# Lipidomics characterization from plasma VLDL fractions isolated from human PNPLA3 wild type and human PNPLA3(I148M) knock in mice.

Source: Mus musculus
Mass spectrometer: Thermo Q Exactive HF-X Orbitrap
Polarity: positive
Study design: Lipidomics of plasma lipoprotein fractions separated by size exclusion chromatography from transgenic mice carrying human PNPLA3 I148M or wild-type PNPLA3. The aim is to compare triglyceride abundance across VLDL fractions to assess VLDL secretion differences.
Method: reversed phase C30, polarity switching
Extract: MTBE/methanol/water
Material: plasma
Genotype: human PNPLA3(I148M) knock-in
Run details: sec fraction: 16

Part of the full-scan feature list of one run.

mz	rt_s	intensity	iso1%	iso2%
385.3507	429	9.7e4	-	-
266.1475	432	1.2e5	-	-
265.2022	432	1.1e5	-	-
337.2346	432	1.0e5	-	-
297.2034	432	9.5e4	-	-
791.6897	434	1.7e5	-	-
719.6091	434	9.6e4	-	-
392.3735	435	1.9e5	-	-
220.9346	436	1.1e5	-	-
762.6932	436	9.9e4	-	-
746.6771	438	4.4e5	-	-
227.1005	438	9.8e4	-	-
228.1456	439	9.9e4	-	-
739.5740	441	4.0e5	50	-
716.6301	441	1.8e5	-	-
759.6731	441	1.6e5	-	-
720.6528	441	1.3e5	-	-
323.2188	441	1.1e5	-	-
229.1047	441	1.0e5	-	-
260.1857	441	9.5e4	-	-
353.3024	442	2.4e5	-	-
726.6113	442	1.7e5	-	-
875.7565	442	1.4e5	-	-
747.6826	443	2.4e5	30	-
684.6126	443	2.2e5	-	-
785.6881	443	1.0e5	-	-
679.6354	444	3.2e5	-	-
665.5970	444	3.1e5	53	-
725.6877	444	2.8e5	-	-
761.6937	444	2.2e5	-	-
786.6857	444	1.2e5	-	-
739.7044	444	1.1e5	-	-
706.6419	444	1.1e5	-	-
701.6913	444	1.1e5	-	-
333.1525	444	1.0e5	-	-
291.2723	444	9.6e4	-	-
702.2141	445	3.9e5	67	42
760.6952	445	1.4e5	-	-
707.1692	446	1.0e5	-	-
769.7145	447	1.7e5	51	-
345.1883	447	9.6e4	-	-
255.0750	447	9.4e4	-	-
208.1696	447	1.1e5	-	-
740.6994	447	1.1e5	-	-
420.3682	450	1.7e5	-	-
478.4104	451	1.3e5	-	-
323.1457	451	9.5e4	-	-
258.1561	452	9.7e4	-	-
719.6497	455	4.8e5	22	-
680.6385	455	1.7e5	-	-
683.6091	456	4.1e5	-	-
701.6913	456	1.1e5	-	-
458.3396	456	9.6e4	-	-
666.6023	458	1.8e5	-	-
455.3774	459	1.1e5	-	-
437.3609	460	2.0e5	-	-
762.6933	460	1.0e5	-	-
364.3573	461	1.9e5	-	-
423.3451	463	2.3e5	-	-
364.3054	463	1.3e5	-	-
470.4207	463	2.4e5	29	-
834.6153	463	9.8e4	-	-
313.1618	463	9.4e4	-	-
492.4029	464	1.5e5	-	-
726.6917	464	1.1e5	-	-
455.2963	464	1.0e5	-	-
510.4036	464	9.7e4	-	-
211.1692	467	9.6e4	-	-
256.2271	468	1.0e5	-	-
227.1005	468	1.0e5	-	-
211.0926	469	1.2e5	-	-
283.2129	469	9.8e4	-	-
706.6419	469	9.8e4	-	-
333.2397	469	9.4e4	-	-
231.1592	472	1.0e5	-	-
395.3134	474	2.6e5	-	-
216.1456	474	1.0e5	-	-
368.4252	475	9.4e4	-	-
339.3452	478	4.1e5	-	-
364.3572	478	1.2e5	-	-
381.3403	478	9.4e4	-	-
242.0348	479	4.3e5	-	-
441.2977	485	1.9e5	41	-
419.3153	489	1.8e5	-	-
201.1597	493	1.0e5	-	-
355.3682	493	9.9e4	-	-
361.3270	494	1.3e5	-	-
309.1672	494	1.1e5	-	-
224.8256	496	9.4e4	-	-
697.6580	503	1.2e5	-	-
265.0908	503	9.4e4	-	-
751.6334	505	3.7e5	55	-
223.0699	505	2.2e5	-	-
709.6821	505	1.5e5	63	-
437.1934	505	1.1e5	-	-
225.0653	505	1.0e5	-	-
786.6852	505	1.0e5	-	-
717.6137	505	9.9e4	-	-
266.1475	506	1.2e5	-	-
201.1234	507	1.0e5	-	-
